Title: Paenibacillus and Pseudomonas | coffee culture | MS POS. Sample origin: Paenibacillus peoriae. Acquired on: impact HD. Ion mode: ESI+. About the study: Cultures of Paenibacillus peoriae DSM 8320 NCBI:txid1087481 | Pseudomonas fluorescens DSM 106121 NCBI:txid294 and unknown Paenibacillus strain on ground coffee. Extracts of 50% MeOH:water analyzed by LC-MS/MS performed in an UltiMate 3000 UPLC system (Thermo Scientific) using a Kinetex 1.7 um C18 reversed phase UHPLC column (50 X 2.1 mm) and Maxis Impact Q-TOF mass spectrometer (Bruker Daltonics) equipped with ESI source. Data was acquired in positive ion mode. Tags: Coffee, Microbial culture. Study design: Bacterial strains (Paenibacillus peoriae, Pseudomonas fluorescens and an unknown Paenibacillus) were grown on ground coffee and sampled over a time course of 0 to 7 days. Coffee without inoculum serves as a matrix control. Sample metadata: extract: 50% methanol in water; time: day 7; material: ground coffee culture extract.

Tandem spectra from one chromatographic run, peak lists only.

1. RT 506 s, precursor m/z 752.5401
strong (>30%): 86.0485 88.0648 90.0443 685.4343
medium (5-30%): 72.0293 95.9981 495.2602 551.3262 607.3895 663.4569 686.4437 687.4457
weak (<5%): 91.0477

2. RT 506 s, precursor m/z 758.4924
strong (>30%): 98.0517 100.0675
medium (5-30%): 95.9989 101.0705
weak (<5%): 607.3897 663.4526

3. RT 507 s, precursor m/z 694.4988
strong (>30%): 495.2600 551.3250 552.3275 607.3893 608.3943 663.4536 664.4558
medium (5-30%): 439.1949 496.2628 497.2662 609.3931 665.4573
weak (<5%): 440.2012 553.3303

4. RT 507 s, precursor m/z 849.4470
strong (>30%): 685.4372 686.4413
medium (5-30%): 687.4451
weak (<5%): 104.9490 186.9651

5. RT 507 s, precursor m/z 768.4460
strong (>30%): 685.4370 686.4415
medium (5-30%): 110.0178 687.4456
weak (<5%): 100.0677

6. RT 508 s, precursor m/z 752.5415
strong (>30%): 86.0488 90.0447 685.4359 686.4414
medium (5-30%): 87.0509 88.0647 91.0476 94.0187 95.9978 495.2611 551.3234 552.3273 607.3849 608.3918 663.4493 687.4473
weak (<5%): 664.4509 749.4005

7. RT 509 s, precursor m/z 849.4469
strong (>30%): 685.4365 686.4390
medium (5-30%): 687.4414
weak (<5%): 104.9479 186.9670

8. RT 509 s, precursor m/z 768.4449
strong (>30%): 685.4363 686.4399
medium (5-30%): 110.0175 687.4409
weak (<5%): 100.0669

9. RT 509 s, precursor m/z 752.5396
strong (>30%): 90.0447 685.4352
medium (5-30%): 86.0482 88.0651 91.0486 94.0203 95.9992 551.3285 607.3901 608.3902 663.4464 686.4413 687.4437
weak (<5%): 87.0433 89.0680 495.2599 749.4315 749.5404

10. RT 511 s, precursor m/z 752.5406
strong (>30%): 86.0487 90.0453 685.4367
medium (5-30%): 72.0310 87.0547 88.0644 91.0464 94.0197 95.9998 551.3154 607.3799 608.3901 663.4608 686.4403 687.4452
weak (<5%): 156.9541 228.9606 495.2538

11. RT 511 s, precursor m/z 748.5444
strong (>30%): 86.0484 88.0646 90.0442 685.4320
medium (5-30%): 72.0277 83.0117 87.0522 551.3269 607.3912 686.4447 687.4377
weak (<5%): 160.9875 196.9657 268.9777 435.1539 587.5458 608.3963 746.4664

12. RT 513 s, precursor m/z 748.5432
strong (>30%): 86.0481 88.0650 90.0440 685.4338
medium (5-30%): 83.0111 84.0299 87.0511 160.0054 175.0031 268.9735 551.3231 607.3932 663.4528 686.4421 687.4467 704.4314
weak (<5%): 72.0288 688.4432

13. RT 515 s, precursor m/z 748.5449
strong (>30%): 86.0490 88.0648 90.0446 685.4352
medium (5-30%): 72.0299 83.0126 607.3868 686.4484 704.4297
weak (<5%): 84.0366 87.0463 104.9503 176.9835 186.9654 263.1454 687.4559

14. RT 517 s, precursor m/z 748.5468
strong (>30%): 86.0490 88.0651 90.0452
medium (5-30%): 83.0120 84.0317 87.0522 175.0041 519.2673 559.5105 607.3758 685.4417 686.4460 687.4432 704.4423

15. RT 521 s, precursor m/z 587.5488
strong (>30%): 587.5500
medium (5-30%): 585.5339
weak (<5%): 120.9471 132.9508 134.9657 156.9558 175.0036 176.0323 237.0140 252.9616 282.2641 284.2668 318.9028 503.0854 547.9005 579.9239 584.2717 585.4521

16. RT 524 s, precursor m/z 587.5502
strong (>30%): 587.5526
medium (5-30%): 585.5294
weak (<5%): 104.9507 132.9507 134.9663 160.9879 197.0500 207.0130 343.2057 579.9336 580.9301 585.2761

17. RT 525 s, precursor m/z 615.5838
strong (>30%): 615.5837
weak (<5%): 120.9500 134.9682 186.9637 239.1351 269.1139 407.2306 612.5240 613.2924 613.5615

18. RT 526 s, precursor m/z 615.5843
strong (>30%): 615.5849
weak (<5%): 104.9512 120.9451 134.9668 156.9556 162.0186 175.9970 181.0517 197.0498 203.0436 237.0105 356.9155 368.9793 559.5123 612.2963 613.4398 613.5670

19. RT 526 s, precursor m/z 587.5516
strong (>30%): 587.5516
medium (5-30%): 585.5395
weak (<5%): 104.9478 134.9714 160.9879 175.0036 196.9702 209.9222 233.0558 237.0123 276.8867 519.2537 547.8989 561.9274 565.9106 579.9307 584.5338 585.4449

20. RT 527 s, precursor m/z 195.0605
strong (>30%): 138.0299
medium (5-30%): 83.0108 108.9977 110.0294 123.0036 195.0605
weak (<5%): 111.0276 139.0294

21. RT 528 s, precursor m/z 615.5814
strong (>30%): 615.5804
weak (<5%): 132.9492 134.9668 160.9815 181.0535 186.9650 195.0677 210.0546 237.0849 282.9701 559.5266 613.2638 613.3541 613.5790

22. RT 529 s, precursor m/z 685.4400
strong (>30%): 685.4401

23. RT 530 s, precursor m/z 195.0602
strong (>30%): 138.0299 195.0605
medium (5-30%): 110.0286 123.0052 139.0313

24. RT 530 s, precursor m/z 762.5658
strong (>30%): 98.0521 100.0681
medium (5-30%): 685.4410
weak (<5%): 101.0726 102.0832 686.4470

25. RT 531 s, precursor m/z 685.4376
strong (>30%): 685.4376

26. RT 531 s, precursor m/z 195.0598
strong (>30%): 110.0290 138.0297 195.0595
medium (5-30%): 83.0126 123.0032
weak (<5%): 108.9971 139.0290

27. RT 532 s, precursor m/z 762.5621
strong (>30%): 100.0675
medium (5-30%): 98.0514 685.4365 686.4366
weak (<5%): 101.0720

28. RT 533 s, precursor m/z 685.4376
strong (>30%): 685.4372

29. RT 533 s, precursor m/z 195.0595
strong (>30%): 138.0295
medium (5-30%): 110.0288 123.0017 139.0344 195.0591
weak (<5%): 83.0095 108.9980 111.0136

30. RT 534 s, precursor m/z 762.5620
strong (>30%): 98.0514 100.0674
medium (5-30%): 101.0699 685.4382 686.4398
weak (<5%): 95.9994 99.0557 102.0844

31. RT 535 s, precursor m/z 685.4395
strong (>30%): 685.4399
weak (<5%): 685.3436

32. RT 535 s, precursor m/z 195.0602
strong (>30%): 138.0298 195.0608
medium (5-30%): 83.0111 108.9974 110.0285 123.0046 139.0323
weak (<5%): 68.9922

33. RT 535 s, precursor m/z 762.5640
strong (>30%): 100.0680
medium (5-30%): 98.0517 101.0718 685.4402
weak (<5%): 686.4382

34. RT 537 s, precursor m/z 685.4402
strong (>30%): 685.4398

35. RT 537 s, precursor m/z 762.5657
strong (>30%): 100.0683
medium (5-30%): 98.0516 101.0711 685.4390

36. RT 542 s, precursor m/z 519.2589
strong (>30%): 519.2603
weak (<5%): 148.9894 175.0059 181.0565 184.8618 186.9697 187.9652 188.0383 268.9789 504.2468 517.3550

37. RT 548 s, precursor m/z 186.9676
strong (>30%): 104.9500
medium (5-30%): 143.0366 144.0460 145.0479

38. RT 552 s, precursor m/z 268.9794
strong (>30%): 104.9493
medium (5-30%): 107.9271 184.8606 186.9695
weak (<5%): 189.0796

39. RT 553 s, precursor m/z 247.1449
strong (>30%): 124.0479
medium (5-30%): 107.9245 125.0496 148.0520 162.8740 165.0855 184.8605
weak (<5%): 80.9001 83.0133 107.0177 149.0499 188.0809

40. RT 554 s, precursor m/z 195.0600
strong (>30%): 138.0296
medium (5-30%): 83.0126 110.0294 123.0025 139.0331 195.0596

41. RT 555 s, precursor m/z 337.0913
strong (>30%): 80.8990 107.0175 124.0478 148.0521 213.0887 230.1166 254.1227
medium (5-30%): 104.9484 145.0478 170.9364 184.8603 189.0866 196.9663

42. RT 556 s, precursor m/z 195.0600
strong (>30%): 138.0295
medium (5-30%): 83.0124 110.0294 123.0030 195.0599
weak (<5%): 108.9965 139.0321

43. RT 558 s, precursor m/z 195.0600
strong (>30%): 138.0294
medium (5-30%): 83.0117 110.0288 123.0027 139.0325 195.0600
weak (<5%): 108.9972

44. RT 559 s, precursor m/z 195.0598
strong (>30%): 138.0295
medium (5-30%): 83.0124 110.0290 123.0030 139.0330 195.0599
weak (<5%): 108.9967

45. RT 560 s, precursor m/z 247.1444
strong (>30%): 124.0475
medium (5-30%): 107.0170 125.0505 148.0524 165.0823
weak (<5%): 149.0522 187.0729 189.0837 206.1073

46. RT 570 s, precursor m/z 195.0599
strong (>30%): 138.0296
medium (5-30%): 83.0119 110.0293 123.0032 132.9210 139.0329 150.9345 195.0601
weak (<5%): 108.9972

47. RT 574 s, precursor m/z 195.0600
strong (>30%): 138.0295 195.0599
medium (5-30%): 83.0119 110.0294 123.0036 132.9207 139.0324 150.9344
weak (<5%): 90.9011 108.9972

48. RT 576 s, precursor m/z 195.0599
strong (>30%): 138.0296
medium (5-30%): 83.0120 90.9012 110.0292 123.0033 132.9207 139.0327 150.9340 195.0601
weak (<5%): 70.9063 72.8858 108.9971 142.9180

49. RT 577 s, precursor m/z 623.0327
strong (>30%): 540.0030 623.0329
medium (5-30%): 331.9372 351.9497 393.9598 413.9682 415.9600 455.9772 475.9867 477.9845 541.0084 558.0143
weak (<5%): 289.9247 353.9402 457.9740

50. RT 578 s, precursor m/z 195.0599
strong (>30%): 138.0295
medium (5-30%): 83.0121 90.9010 110.0291 123.0029 132.9206 139.0325 142.9180 150.9343 195.0598
weak (<5%): 72.8862 168.9481

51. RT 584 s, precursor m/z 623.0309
strong (>30%): 477.9836 540.0032 558.0131 623.0335
medium (5-30%): 289.9250 331.9389 351.9484 393.9614 413.9679 415.9630 455.9796 475.9864 541.0105
weak (<5%): 457.9763 478.9853

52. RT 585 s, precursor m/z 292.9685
strong (>30%): 98.9312 116.9444
medium (5-30%): 120.9893 134.9598 152.9724 154.9661 172.9831 173.9501 176.9059 190.9931 192.9288 194.9181 194.9731 195.0603 207.0307 210.9435 252.9508 285.0426

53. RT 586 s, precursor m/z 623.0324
strong (>30%): 477.9834 540.0022 623.0316
medium (5-30%): 331.9403 351.9485 393.9598 413.9680 415.9648 455.9803 475.9869 541.0016 558.0146
weak (<5%): 289.9264 353.9434 457.9753

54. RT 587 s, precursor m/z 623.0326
strong (>30%): 477.9844 540.0029 558.0160 623.0317
medium (5-30%): 289.9247 331.9389 351.9467 393.9593 413.9672 415.9654 455.9812 457.9762 475.9870 541.0038
weak (<5%): 290.9107 291.9184 478.9815 559.0144

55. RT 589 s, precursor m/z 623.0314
strong (>30%): 477.9844 540.0039 623.0316
medium (5-30%): 331.9386 393.9605 413.9690 415.9641 455.9804 475.9869 541.0066 558.0151
weak (<5%): 351.9463 353.9406

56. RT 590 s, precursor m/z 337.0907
strong (>30%): 98.9309 116.9454 274.9571 292.9684 337.0907
medium (5-30%): 120.9881 134.9621 152.9736 160.9766 172.9161 195.0613 197.9487 198.9394 215.9604 232.9371 250.9519 252.9484 256.9431

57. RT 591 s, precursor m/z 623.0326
strong (>30%): 540.0034 623.0327
medium (5-30%): 331.9395 351.9493 353.9418 393.9604 413.9675 415.9634 455.9807 457.9765 475.9886 477.9847 541.0054 558.0140
weak (<5%): 289.9265

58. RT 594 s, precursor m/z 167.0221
strong (>30%): 108.0034 110.0282 111.0136 117.8945 121.0384 123.0496 123.9746 125.0336 133.0115 136.0119 138.0412 148.0418 149.0480 149.0740 153.0078
medium (5-30%): 85.8950 122.0449 124.0447
